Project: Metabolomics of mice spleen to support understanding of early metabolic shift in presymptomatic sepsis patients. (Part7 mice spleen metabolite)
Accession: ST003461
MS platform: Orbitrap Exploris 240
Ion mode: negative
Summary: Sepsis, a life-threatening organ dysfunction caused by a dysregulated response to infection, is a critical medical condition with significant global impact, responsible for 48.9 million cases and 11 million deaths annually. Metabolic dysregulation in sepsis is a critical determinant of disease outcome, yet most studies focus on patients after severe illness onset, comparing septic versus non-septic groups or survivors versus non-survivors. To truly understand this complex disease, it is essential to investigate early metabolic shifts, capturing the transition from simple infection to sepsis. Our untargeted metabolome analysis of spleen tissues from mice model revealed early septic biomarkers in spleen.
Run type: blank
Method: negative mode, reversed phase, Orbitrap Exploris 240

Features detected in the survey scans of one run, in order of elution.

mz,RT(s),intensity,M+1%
347.832,4,8.2e4,-
464.761,4,2.3e4,-
349.829,4,6.8e4,-
328.853,4,2.4e4,-
230.843,5,2.7e4,-
148.879,6,6.6e4,-
224.896,6,5.5e4,-
210.879,6,2.3e4,-
219.863,7,9.9e4,-
197.808,7,5.3e4,-
238.875,7,5.2e4,-
195.811,7,4.8e4,-
257.819,7,3.7e4,-
199.805,7,2.5e4,-
303.914,7,2.3e4,-
242.887,7,5.4e4,-
222.950,7,4.7e4,-
255.822,7,3.3e4,-
191.867,7,2.4e4,-
169.925,8,9.2e4,-
234.924,8,7.3e4,-
226.900,8,6.0e4,-
119.932,8,2.8e4,-
171.879,8,2.7e4,-
193.857,8,2.2e4,-
497.813,8,2.2e4,-
209.834,9,8.9e4,-
213.873,9,7.0e4,-
87.925,9,4.4e4,-
276.874,9,2.4e4,-
136.902,9,5.7e4,-
654.720,9,5.4e4,-
145.881,9,4.3e4,-
539.788,9,2.2e4,-
146.931,10,5.7e4,-
320.865,10,3.2e4,-
141.868,10,2.7e4,-
131.952,11,5.0e4,-
455.758,11,2.8e4,-
277.877,11,2.5e4,-
301.885,11,2.4e4,-
89.941,11,2.4e4,-
186.934,11,2.4e4,-
274.859,11,9.2e4,-
611.718,11,7.7e4,31
184.957,11,7.5e4,-
162.934,11,2.6e4,-
231.924,11,2.2e4,-
673.742,11,2.2e4,-
466.817,12,7.2e4,-
498.785,12,6.4e4,29
525.809,12,4.3e4,-
108.936,12,3.9e4,-
185.947,12,3.7e4,-
322.879,12,3.6e4,-
101.952,12,3.4e4,-
673.706,12,2.3e4,-
453.787,13,9.8e4,-
188.933,13,9.5e4,-
334.864,13,9.3e4,-
362.875,13,9.2e4,29
335.862,13,9.1e4,-
330.887,13,8.9e4,-
262.858,13,8.1e4,-
121.913,13,7.5e4,-
408.789,13,6.9e4,-
163.929,13,6.8e4,-
100.953,13,6.5e4,-
92.920,13,5.9e4,-
148.919,13,5.9e4,-
321.872,13,5.7e4,-
340.854,13,5.2e4,-
263.866,13,5.1e4,-
316.870,13,5.1e4,32
476.819,13,4.8e4,-
339.838,13,4.7e4,-
280.869,13,4.6e4,-
142.897,13,4.5e4,-
264.874,13,4.3e4,-
198.803,13,3.9e4,-
292.869,13,3.7e4,-
325.833,13,3.5e4,-
476.777,13,3.1e4,-
538.747,13,3.0e4,-
449.792,13,3.0e4,-
305.860,13,2.9e4,-
164.929,13,2.7e4,-
178.904,13,2.6e4,-
451.808,13,2.5e4,-
330.827,13,2.5e4,-
144.894,13,2.5e4,-
451.791,13,2.4e4,-
235.910,13,2.3e4,-
298.835,13,8.6e4,-
145.941,13,8.4e4,-
207.919,13,6.5e4,-
100.904,13,5.8e4,-
252.830,13,4.7e4,-
599.718,13,3.8e4,-
509.798,13,3.7e4,-
